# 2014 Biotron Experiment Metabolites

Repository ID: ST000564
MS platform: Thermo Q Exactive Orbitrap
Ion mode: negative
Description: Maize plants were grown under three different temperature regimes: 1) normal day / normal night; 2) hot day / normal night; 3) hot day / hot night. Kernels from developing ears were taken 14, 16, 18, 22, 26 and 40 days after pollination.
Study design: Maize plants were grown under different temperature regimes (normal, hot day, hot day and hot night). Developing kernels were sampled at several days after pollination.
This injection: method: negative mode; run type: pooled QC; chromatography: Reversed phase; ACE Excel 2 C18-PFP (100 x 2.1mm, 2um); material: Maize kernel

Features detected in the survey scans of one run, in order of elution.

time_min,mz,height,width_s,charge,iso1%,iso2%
7.48,403.555,4.8e4,22,-,-,-
7.49,246.937,3.3e4,57,-,-,-
7.50,104.954,1.8e5,137,-,-,-
7.50,316.948,4.6e5,152,-,-,-
7.50,322.913,6.6e4,121,-,-,-
7.50,198.894,6.1e4,167,-,-,-
7.50,112.972,5.9e4,3,-,-,-
7.51,146.961,1.6e5,29,-,-,-
7.51,113.017,3.9e4,4,-,-,-
7.51,277.122,1.3e5,4,1,17,-
7.52,343.103,4.6e4,4,-,-,-
7.52,313.100,3.6e4,4,-,-,-
7.53,265.030,1.3e5,4,1,10,-
7.53,440.080,7.0e4,4,1,18,-
7.53,112.953,3.6e4,12,-,-,-
7.53,259.013,3.6e4,4,-,-,-
7.53,389.109,3.6e4,4,-,-,-
7.53,294.953,3.4e4,46,-,-,-
7.53,243.048,2.3e5,4,1,10,-
7.53,88.988,2.3e5,6,-,-,-
7.53,96.960,2.0e5,4,-,-,-
7.53,329.087,1.7e5,4,1,14,-
7.53,235.926,1.3e5,194,-,-,-
7.53,333.018,5.0e4,4,-,-,-
7.54,372.093,3.3e5,4,1,17,-
7.54,784.149,5.4e4,4,1,43,-
7.54,210.041,4.3e4,3,-,-,-
7.54,409.125,3.7e4,3,-,-,-
7.54,443.192,5.3e4,3,1,28,-
7.57,566.043,1.8e5,6,-,-,-
7.57,640.049,7.1e4,6,-,-,-
7.57,562.031,4.5e4,7,-,-,-
7.57,544.167,3.8e4,3,-,-,-
7.57,414.103,4.6e5,4,1,20,5
7.57,476.031,7.3e4,5,1,24,-
7.57,353.087,6.6e4,4,1,21,-
7.57,361.112,5.4e4,3,-,-,-
7.57,249.038,3.4e4,4,-,-,-
7.58,482.092,2.8e5,4,1,24,-
7.58,315.073,2.6e5,3,1,17,-
7.58,572.062,2.5e5,7,-,-,-
7.58,206.046,1.6e5,5,-,-,-
7.58,458.093,1.0e5,4,-,-,-
7.58,494.044,8.0e4,7,1,22,-
7.58,634.031,6.5e4,6,-,-,-
7.58,355.067,5.8e4,4,-,-,-
7.58,111.009,4.3e4,2,-,-,-
7.58,843.139,4.2e4,4,-,-,-
7.58,431.094,3.4e4,3,-,-,-
7.58,466.075,4.0e5,5,-,-,-
7.58,293.124,3.2e5,4,1,14,-
7.58,781.168,2.1e5,4,1,34,-
7.58,181.051,1.6e5,4,1,14,-
7.58,432.069,1.0e5,4,1,17,-
7.58,536.011,9.6e4,5,1,21,-
7.58,821.159,8.8e4,4,1,56,24
7.58,857.162,4.5e4,4,-,-,-
7.58,791.124,4.3e4,3,1,38,-
7.58,567.047,4.0e4,5,-,-,-
7.58,692.241,3.9e4,3,-,-,-
7.58,228.027,3.9e4,5,-,-,-
7.59,468.023,2.7e5,5,1,19,6
7.59,430.073,4.4e4,4,-,-,-
7.59,391.123,3.8e4,4,-,-,-
7.59,404.074,4.0e5,4,1,20,31
7.59,426.057,3.9e5,6,1,18,31
7.59,323.134,3.3e5,4,1,13,-
7.59,459.071,1.5e5,5,1,16,-
7.59,488.059,1.5e5,6,1,24,-
7.59,827.174,1.2e5,4,1,34,7
7.59,895.164,6.8e4,4,-,-,-
7.59,131.071,4.7e4,12,-,-,-
7.59,467.016,4.2e4,4,-,-,-
7.59,849.157,3.8e4,3,-,-,-
7.59,480.075,3.6e4,4,-,-,-
7.60,162.055,9.8e4,5,1,9,-
7.60,467.079,7.9e4,4,-,-,-
7.60,128.010,7.1e4,532,-,-,-
7.60,448.039,4.5e4,6,-,-,-
7.60,452.050,4.1e4,5,-,-,-
7.60,450.033,4.1e4,5,-,-,-
7.60,817.145,3.8e4,3,1,39,47
7.60,521.042,3.5e4,5,-,-,-
7.61,439.094,3.4e4,5,-,-,-
7.62,88.988,2.7e5,10,-,-,-
7.62,520.039,1.4e5,6,-,-,-
7.62,594.043,4.8e4,7,-,-,-
7.62,325.096,2.2e5,4,-,-,-
7.62,526.055,1.2e5,6,-,-,-
7.62,573.064,6.0e4,6,-,-,-
7.62,588.026,5.6e4,7,-,-,-
7.62,393.083,4.2e4,4,-,-,-
7.62,111.008,3.5e4,2,-,-,-
7.63,153.019,7.2e4,6,-,-,-
7.65,225.077,3.6e4,4,-,-,-
7.65,318.109,9.1e4,8,-,-,-
7.66,389.181,6.9e4,3,1,17,-
7.67,473.091,4.4e4,5,-,-,-
7.68,427.085,1.1e5,4,1,21,-
7.68,341.087,5.0e4,5,-,-,-
7.69,367.065,9.5e4,4,-,-,-
7.69,113.017,3.8e4,5,-,-,-
7.69,172.098,3.4e4,8,-,-,-
7.70,299.077,3.6e5,4,1,16,-
7.70,146.961,1.4e5,4,-,-,-
7.70,414.117,9.7e4,4,-,-,-
7.70,486.161,7.1e4,4,1,29,-
7.70,293.124,3.0e5,5,1,15,-
7.70,112.973,5.1e4,7,-,-,-
7.71,361.112,6.0e4,5,1,12,-
7.72,118.993,4.7e4,183,-,-,-
7.72,342.076,3.1e5,4,1,20,-
7.72,206.101,2.0e5,4,-,-,-
7.72,410.063,8.1e4,4,1,21,-
7.72,273.082,6.3e4,4,-,-,-
7.72,197.963,4.7e4,21,-,-,-
7.72,420.090,4.3e4,4,-,-,-
7.73,271.070,3.8e5,4,1,13,-
7.73,203.082,1.3e5,4,1,13,-
7.73,336.059,9.1e4,4,1,19,-
7.73,398.109,8.6e4,4,1,20,-
7.73,333.041,5.4e4,4,-,-,-
7.73,404.046,4.4e4,4,1,28,-
7.73,478.051,3.9e4,4,1,27,-
7.73,332.047,3.9e4,4,-,-,-
7.73,352.031,3.8e4,5,-,-,-
7.73,92.007,2.1e5,11,-,-,-
7.73,339.057,1.9e5,4,1,15,-
7.73,75.008,9.5e4,11,-,-,-
7.73,154.928,6.0e4,31,-,-,-
7.73,352.103,5.6e4,5,1,22,-
7.73,407.045,5.0e4,4,1,18,-
7.73,112.955,3.4e4,7,-,-,-
7.75,337.150,2.9e5,4,1,15,-
7.75,405.138,6.3e4,5,-,-,-
7.78,455.097,4.4e4,4,-,-,-
7.78,140.986,4.0e4,15,-,-,-
7.78,113.017,4.0e4,6,-,-,-
7.78,145.087,5.2e4,5,-,-,-
7.79,96.960,1.9e5,16,-,-,-
7.79,78.958,3.5e4,17,-,-,-
7.79,409.125,3.4e4,4,1,23,-
7.80,394.891,9.1e4,253,-,-,-
7.81,124.983,4.2e4,33,-,-,-
7.81,388.874,3.7e4,16,-,-,-
7.82,143.035,9.5e4,5,-,-,-
7.82,111.009,6.0e4,8,-,-,-
7.82,75.008,9.5e4,8,-,-,-
7.84,401.109,6.6e4,4,-,-,-
7.84,90.994,4.4e4,7,-,-,-
7.85,420.141,4.6e4,4,1,31,-
7.85,293.115,4.3e4,4,-,-,-
7.85,372.085,3.3e5,4,1,19,37
7.85,174.055,8.1e4,4,-,-,-
7.85,666.074,5.0e4,2,-,-,-
7.86,534.138,4.2e5,4,1,27,28
7.86,674.124,1.5e5,4,1,25,-
7.86,596.139,1.2e5,4,1,23,-
7.86,399.104,7.6e4,3,1,23,-
7.86,518.089,7.3e4,4,1,29,-
7.86,566.148,5.8e4,3,1,33,-
7.86,664.127,5.3e4,4,1,26,-
7.86,742.114,4.8e4,4,1,34,-
7.86,598.086,4.6e4,4,-,-,-
7.86,628.119,4.3e4,4,-,-,-
7.86,764.093,3.6e4,4,-,-,-
7.86,816.116,3.5e4,4,-,-,-
7.86,602.124,1.3e5,4,1,30,32
7.86,748.131,1.1e5,4,1,35,-
7.86,670.113,5.2e4,4,1,35,47
7.89,361.113,3.9e5,4,1,16,4
7.89,175.097,2.5e5,4,1,9,-
7.89,429.101,5.3e4,4,1,19,-
7.90,468.150,2.0e5,5,1,22,-
7.90,475.107,6.1e4,3,-,-,-
7.90,243.084,5.8e4,4,-,-,-
7.90,504.127,1.5e5,4,1,27,36
7.90,650.131,9.8e4,5,1,30,-
7.91,96.960,1.8e5,2,-,-,-
7.91,75.008,8.4e4,6,-,-,-
7.91,447.093,4.4e4,7,-,-,-
7.92,112.972,6.0e4,14,-,-,-
7.92,431.119,5.3e4,4,-,-,-
7.93,337.092,1.3e5,5,1,18,-
7.94,405.080,3.7e4,4,-,-,-
7.95,373.065,3.3e4,3,-,-,-
7.96,182.921,4.0e4,34,-,-,-
7.96,234.912,3.9e4,134,-,-,-
7.96,305.078,2.2e5,4,1,14,-
7.96,420.091,8.3e4,4,1,20,-
7.96,466.096,7.8e4,5,1,23,-
7.97,352.103,2.9e5,5,1,18,-
7.97,96.960,1.9e5,2,-,-,-
7.97,180.924,6.2e4,35,-,-,-
7.97,181.048,3.8e4,5,-,-,-
7.98,159.066,1.8e5,6,1,9,-
7.98,398.109,1.0e5,5,-,-,-
7.98,196.894,3.4e4,99,-,-,-
8.00,301.075,3.9e4,5,-,-,-
8.00,92.007,2.2e5,17,-,-,-
